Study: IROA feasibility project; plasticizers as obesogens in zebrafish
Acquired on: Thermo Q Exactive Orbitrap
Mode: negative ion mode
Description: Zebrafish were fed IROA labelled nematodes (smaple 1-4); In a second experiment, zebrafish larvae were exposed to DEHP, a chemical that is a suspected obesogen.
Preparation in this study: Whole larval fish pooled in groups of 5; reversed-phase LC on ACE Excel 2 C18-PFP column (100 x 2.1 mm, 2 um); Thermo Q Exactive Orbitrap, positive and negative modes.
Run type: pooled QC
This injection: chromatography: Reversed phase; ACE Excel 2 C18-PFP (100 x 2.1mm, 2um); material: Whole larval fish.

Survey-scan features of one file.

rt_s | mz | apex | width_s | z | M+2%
505 | 255.998 | 2.3e5 | 4 | - | -
505 | 256.990 | 1.0e5 | 4 | - | -
505 | 246.963 | 9.5e4 | 1 | - | -
505 | 195.811 | 4.6e5 | 3 | - | -
505 | 158.847 | 2.3e5 | 3 | - | -
505 | 599.066 | 1.8e5 | 2 | - | -
505 | 458.977 | 1.2e5 | 3 | - | -
505 | 422.081 | 1.1e5 | 2 | - | -
505 | 312.881 | 9.6e4 | 2 | - | -
505 | 600.992 | 1.7e5 | 2 | - | -
505 | 170.833 | 1.5e5 | 3 | - | -
505 | 166.834 | 1.5e5 | 2 | - | -
505 | 396.084 | 6.4e4 | 2 | - | -
505 | 392.047 | 3.3e5 | 2 | - | -
505 | 243.123 | 3.2e5 | 2 | - | -
505 | 203.002 | 1.5e5 | 2 | - | -
505 | 436.078 | 1.5e5 | 2 | - | -
505 | 607.010 | 1.2e5 | 1 | - | -
505 | 221.059 | 2.1e5 | 3 | - | -
505 | 167.071 | 1.5e5 | 2 | - | -
505 | 171.983 | 1.5e5 | 2 | - | -
505 | 123.081 | 1.5e5 | 2 | - | -
505 | 202.108 | 2.5e5 | 2 | - | -
505 | 232.060 | 1.9e5 | 2 | - | -
505 | 81.952 | 1.2e5 | 1 | - | -
505 | 406.067 | 1.2e5 | 2 | - | -
505 | 418.065 | 8.9e4 | 2 | - | -
506 | 395.079 | 4.8e5 | 3 | - | -
506 | 448.114 | 1.9e5 | 2 | - | -
506 | 345.924 | 1.8e5 | 3 | - | -
506 | 372.178 | 1.4e5 | 2 | - | -
506 | 457.052 | 2.2e5 | 2 | - | -
506 | 347.922 | 1.8e5 | 3 | - | -
506 | 92.025 | 1.7e5 | 3 | - | -
506 | 92.007 | 1.3e5 | 14 | - | -
506 | 463.069 | 1.0e5 | 3 | - | -
506 | 455.128 | 9.0e4 | 2 | - | -
506 | 185.344 | 1.5e5 | 1 | - | -
506 | 159.102 | 1.3e5 | 2 | - | -
506 | 161.842 | 1.2e5 | 3 | - | -
506 | 315.040 | 3.6e5 | 3 | - | -
506 | 244.966 | 2.7e5 | 4 | - | -
506 | 168.836 | 1.1e5 | 1 | - | -
506 | 172.831 | 9.0e4 | 3 | - | -
506 | 163.840 | 8.2e4 | 1 | - | -
506 | 298.986 | 1.1e5 | 2 | - | -
506 | 255.822 | 7.5e4 | 1 | - | -
507 | 321.057 | 1.3e5 | 2 | - | -
507 | 246.963 | 7.6e4 | 2 | - | -
507 | 245.048 | 4.2e5 | 2 | - | -
507 | 384.953 | 7.9e4 | 1 | - | -
507 | 322.982 | 2.9e5 | 2 | 1 | -
507 | 483.971 | 2.4e5 | 1 | 1 | 47
507 | 271.984 | 8.4e4 | 2 | - | -
507 | 190.051 | 8.9e4 | 2 | - | -
507 | 295.958 | 6.9e4 | 2 | - | -
508 | 122.036 | 6.8e4 | 21 | - | -
508 | 253.106 | 3.0e5 | 2 | 1 | -
508 | 85.004 | 2.3e5 | 47 | - | -
508 | 248.960 | 7.7e4 | 3 | - | -
509 | 215.092 | 2.4e5 | 3 | 1 | -
509 | 146.961 | 1.3e5 | 19 | - | -
509 | 241.108 | 8.6e4 | 2 | 1 | -
509 | 372.111 | 8.0e4 | 2 | - | -
509 | 100.004 | 7.3e4 | 29 | - | -
509 | 277.155 | 6.4e4 | 2 | 1 | -
509 | 255.135 | 1.1e5 | 2 | 1 | -
509 | 257.012 | 1.1e5 | 2 | 1 | -
509 | 232.560 | 6.6e4 | 2 | - | -
510 | 183.066 | 6.4e4 | 3 | - | -
510 | 246.991 | 9.1e4 | 2 | - | -
511 | 114.019 | 4.3e5 | 2 | 1 | -
511 | 290.040 | 1.6e5 | 3 | - | -
511 | 294.112 | 1.3e5 | 2 | 2 | -
511 | 71.013 | 1.2e5 | 2 | - | -
511 | 384.021 | 9.1e4 | 3 | - | -
511 | 509.136 | 8.7e4 | 2 | 1 | -
511 | 231.708 | 7.4e4 | 1 | - | -
511 | 316.036 | 3.2e5 | 2 | 1 | -
511 | 322.051 | 2.5e5 | 2 | 1 | -
511 | 344.058 | 6.7e4 | 2 | - | -
511 | 232.451 | 1.3e5 | 2 | - | -
511 | 229.018 | 1.2e5 | 2 | - | -
511 | 227.092 | 6.9e4 | 2 | - | -
511 | 157.087 | 2.1e5 | 3 | - | -
511 | 275.103 | 8.9e4 | 2 | - | -
511 | 231.721 | 6.3e4 | 1 | - | -
511 | 160.842 | 2.6e5 | 1 | - | -
511 | 162.839 | 2.3e5 | 1 | - | -
511 | 164.836 | 7.4e4 | 1 | - | -
512 | 253.085 | 1.1e5 | 2 | - | -
512 | 347.065 | 1.0e5 | 2 | - | -
512 | 97.065 | 9.0e4 | 2 | - | -
512 | 275.067 | 6.2e4 | 2 | - | -
512 | 241.017 | 3.8e5 | 2 | 1 | 4
512 | 243.124 | 9.4e4 | 3 | 1 | -
512 | 145.087 | 8.1e4 | 3 | 1 | -
512 | 353.082 | 7.8e4 | 2 | 1 | -
512 | 201.113 | 7.2e4 | 3 | 1 | -
512 | 203.129 | 6.5e4 | 2 | - | -
